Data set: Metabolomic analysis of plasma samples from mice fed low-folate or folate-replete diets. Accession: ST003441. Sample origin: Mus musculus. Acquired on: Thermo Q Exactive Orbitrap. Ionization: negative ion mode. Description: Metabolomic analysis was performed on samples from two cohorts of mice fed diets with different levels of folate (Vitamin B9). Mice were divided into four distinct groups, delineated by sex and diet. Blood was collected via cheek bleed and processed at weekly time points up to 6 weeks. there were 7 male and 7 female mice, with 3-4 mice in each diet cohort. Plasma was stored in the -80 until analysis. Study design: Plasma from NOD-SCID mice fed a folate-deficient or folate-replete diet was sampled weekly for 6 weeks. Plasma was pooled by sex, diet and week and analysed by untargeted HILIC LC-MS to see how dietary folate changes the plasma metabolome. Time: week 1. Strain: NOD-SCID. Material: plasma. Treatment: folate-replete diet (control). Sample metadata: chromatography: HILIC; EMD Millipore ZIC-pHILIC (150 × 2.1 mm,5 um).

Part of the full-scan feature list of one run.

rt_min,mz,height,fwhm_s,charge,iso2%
8.42,807.656,5.7e4,15,-,-
8.42,333.070,5.4e4,5,-,-
8.42,304.709,4.6e4,11,-,-
8.42,307.708,4.2e4,11,-,-
8.42,191.057,4.1e4,19,-,-
8.44,246.948,4.3e5,12,-,-
8.44,142.918,2.0e5,11,-,-
8.44,334.993,1.8e5,14,-,-
8.44,807.293,1.6e5,14,-,-
8.44,127.898,1.6e5,11,-,-
8.44,807.384,1.6e5,9,-,-
8.44,986.803,1.5e5,6,-,-
8.44,97.004,1.5e5,12,-,-
8.44,337.064,1.2e5,7,-,-
8.44,257.734,1.1e5,5,-,-
8.44,262.996,1.0e5,12,-,-
8.44,325.041,9.5e4,7,-,-
8.44,182.811,8.3e4,13,-,-
8.44,260.944,5.1e4,6,-,-
8.44,333.996,4.8e4,8,-,-
8.44,310.706,3.8e4,6,-,-
8.45,181.072,4.7e5,12,-,-
8.45,180.813,4.6e5,12,-,-
8.45,325.096,4.6e5,8,1,-
8.45,248.946,4.3e5,12,-,-
8.45,125.900,3.7e5,119,-,-
8.45,213.785,3.3e5,7,-,-
8.45,211.787,1.9e5,7,-,-
8.45,258.733,1.3e5,8,-,-
8.45,324.099,1.2e5,9,-,-
8.45,887.723,1.1e5,16,2,-
8.45,806.928,1.0e5,11,-,-
8.45,262.729,1.0e5,8,-,-
8.45,259.732,9.8e4,6,-,-
8.45,257.820,8.4e4,5,-,-
8.45,315.057,7.6e4,6,-,-
8.45,308.707,6.9e4,12,-,-
8.45,217.779,6.6e4,7,-,-
8.45,309.064,4.7e4,6,-,-
8.45,135.072,4.2e4,5,-,-
8.45,966.910,3.8e4,11,-,-
8.47,316.982,4.2e5,15,1,-
8.47,322.084,2.4e5,16,-,-
8.47,215.782,2.1e5,7,-,-
8.47,75.009,2.0e5,14,-,-
8.47,887.823,1.7e5,20,-,-
8.47,140.920,1.7e5,12,-,-
8.47,173.829,1.6e5,12,-,-
8.47,260.731,1.3e5,9,-,-
8.47,987.138,1.0e5,14,-,-
8.47,255.823,9.2e4,5,-,-
8.47,350.657,7.0e4,11,-,-
8.47,394.959,6.5e4,14,-,-
8.47,246.047,6.1e4,20,-,-
8.47,236.939,5.8e4,5,-,-
8.47,238.937,5.6e4,6,-,-
8.47,363.024,5.1e4,16,-,-
8.47,313.024,5.0e4,5,-,-
8.47,346.119,4.4e4,6,-,-
8.47,349.005,4.3e4,7,-,-
8.47,201.803,4.3e4,9,-,-
8.47,888.523,4.3e4,13,-,-
8.47,216.993,4.2e4,6,-,-
8.49,344.147,5.0e5,9,1,-
8.49,197.808,3.7e5,12,-,-
8.49,214.784,3.0e5,9,-,-
8.49,216.781,2.7e5,9,-,-
8.49,212.786,1.9e5,8,-,-
8.49,807.202,1.8e5,8,-,-
8.49,214.996,1.6e5,6,-,-
8.49,807.476,1.3e5,15,-,-
8.49,216.955,1.2e5,8,-,-
8.49,739.933,1.1e5,14,-,-
8.49,315.985,9.4e4,15,-,-
8.49,260.998,9.3e4,13,-,-
8.49,246.099,8.9e4,7,-,-
8.49,428.087,8.4e4,7,-,-
8.49,351.003,4.9e4,6,-,-
8.49,273.948,4.9e4,8,-,-
8.49,96.009,4.8e4,46,-,-
8.49,220.777,4.6e4,8,-,-
8.49,307.049,4.2e4,6,-,-
8.51,195.811,3.3e5,11,-,-
8.51,218.779,1.3e5,9,-,-
8.51,236.963,1.3e5,12,-,-
8.51,192.989,1.2e5,7,-,-
8.51,273.110,8.9e4,14,-,-
8.51,339.003,8.2e4,7,-,-
8.51,426.089,7.7e4,8,-,-
8.51,243.099,7.4e4,11,-,-
8.51,730.069,6.3e4,7,-,-
8.51,154.869,6.1e4,22,-,-
8.51,124.041,4.3e4,149,-,-
8.51,258.110,4.2e4,12,-,-
8.53,252.885,4.4e5,12,-,-
8.53,332.860,1.8e5,12,-,-
8.53,330.862,1.5e5,13,-,-
8.53,337.005,1.0e5,7,-,-
8.53,214.957,9.8e4,7,-,-
8.53,696.092,8.4e4,9,-,-
8.53,732.068,8.0e4,14,-,-
8.53,292.005,7.9e4,15,-,-
8.53,180.827,7.7e4,9,-,-
8.53,292.087,7.3e4,8,-,-
8.53,112.988,7.3e4,27,-,-
8.53,189.041,7.0e4,7,-,-
8.53,290.991,5.9e4,11,-,-
8.53,184.823,5.8e4,12,-,-
8.53,204.031,5.4e4,7,-,-
8.53,255.882,5.3e4,11,-,-
8.55,346.163,3.8e5,22,1,-
8.55,173.010,3.0e5,13,-,-
8.55,232.083,2.1e5,10,-,-
8.55,182.825,1.6e5,9,-,-
8.55,125.900,1.5e5,9,-,-
8.55,238.008,1.5e5,16,-,-
8.55,238.961,1.4e5,12,-,-
8.55,149.046,1.2e5,16,-,-
8.55,72.241,1.2e5,12,-,-
8.55,694.094,1.1e5,8,-,-
8.55,686.121,9.7e4,6,-,-
8.55,293.056,8.1e4,9,-,-
8.55,376.868,7.6e4,9,-,-
8.55,194.997,6.7e4,9,-,-
8.55,688.118,5.0e4,7,-,-
8.55,145.015,4.7e4,40,-,-
8.55,264.758,4.1e4,9,-,-
8.55,72.352,4.0e4,7,-,-
8.57,217.049,3.7e5,9,-,-
8.57,239.116,3.2e5,12,-,-
8.57,142.999,3.0e5,15,-,-
8.57,301.105,2.2e5,10,1,-
8.57,114.031,2.1e5,15,-,-
8.57,338.053,1.6e5,27,-,-
8.57,648.147,1.6e5,9,1,-
8.57,177.041,1.3e5,19,-,-
8.57,290.007,8.2e4,16,-,-
8.57,305.055,7.1e4,7,-,-
8.57,810.654,6.6e4,7,-,-
8.57,358.857,5.5e4,6,-,-
8.57,195.011,5.4e4,10,-,-
8.57,229.120,5.3e4,8,-,-
8.57,135.895,4.7e4,7,-,-
8.57,262.758,4.5e4,8,-,-
8.57,275.936,4.1e4,8,-,-
8.57,213.078,3.9e4,8,-,-
8.57,210.983,3.9e4,9,-,-
8.59,136.878,2.5e5,14,-,-
8.59,174.829,2.1e5,23,-,-
8.59,219.046,1.6e5,10,-,-
8.59,262.094,1.2e5,10,-,-
8.59,193.014,1.2e5,14,-,-
8.59,329.923,1.2e5,10,-,-
8.59,140.873,1.0e5,13,-,-
8.59,285.046,9.5e4,12,-,-
8.59,226.013,8.8e4,27,-,-
8.59,259.921,7.6e4,10,-,-
8.59,335.903,6.9e4,8,-,-
8.59,247.041,5.9e4,12,-,-
8.59,294.994,5.6e4,6,-,-
8.59,570.170,5.0e4,9,-,-
8.61,311.126,4.7e5,10,1,-
8.61,330.920,4.3e5,9,1,39
8.61,258.921,3.6e5,10,-,-
8.61,336.899,2.1e5,9,-,-
8.61,276.932,2.0e5,10,-,-
8.61,311.913,1.3e5,9,-,-
8.61,172.073,8.2e4,13,-,-
8.61,417.181,7.2e4,19,-,-
8.61,376.137,6.7e4,12,-,-
8.61,270.899,6.5e4,13,-,-
8.61,269.015,6.2e4,7,-,-
8.61,420.647,5.8e4,14,-,-
8.61,280.013,5.5e4,5,-,-
8.61,218.811,5.3e4,12,-,-
8.61,114.020,4.0e4,8,-,-
8.61,884.545,3.9e4,7,-,-
8.63,138.876,2.9e5,13,-,-
8.63,209.935,2.6e5,9,-,-
8.63,842.307,1.5e5,12,1,-
8.63,991.132,1.5e5,10,-,-
8.63,211.932,1.2e5,10,-,-
8.63,268.902,1.2e5,16,-,-
8.63,238.022,1.0e5,12,-,-
8.63,257.925,9.0e4,12,-,-
8.63,212.929,8.7e4,12,-,-
8.63,277.051,7.6e4,19,-,-
8.63,145.062,4.4e4,12,-,-
8.65,288.910,3.7e5,14,-,-
8.65,198.955,2.5e5,12,-,-
8.65,362.957,2.0e5,8,1,101
8.65,287.912,1.8e5,12,-,-
8.65,233.925,1.6e5,14,-,-
8.65,284.126,1.5e5,19,-,-
8.65,796.550,1.4e5,21,-,-
8.65,994.910,1.2e5,9,-,-
8.65,122.025,4.0e4,10,-,-
8.67,360.012,4.8e5,13,-,-
8.67,275.054,2.3e5,16,-,-
8.67,71.014,1.6e5,6,-,-
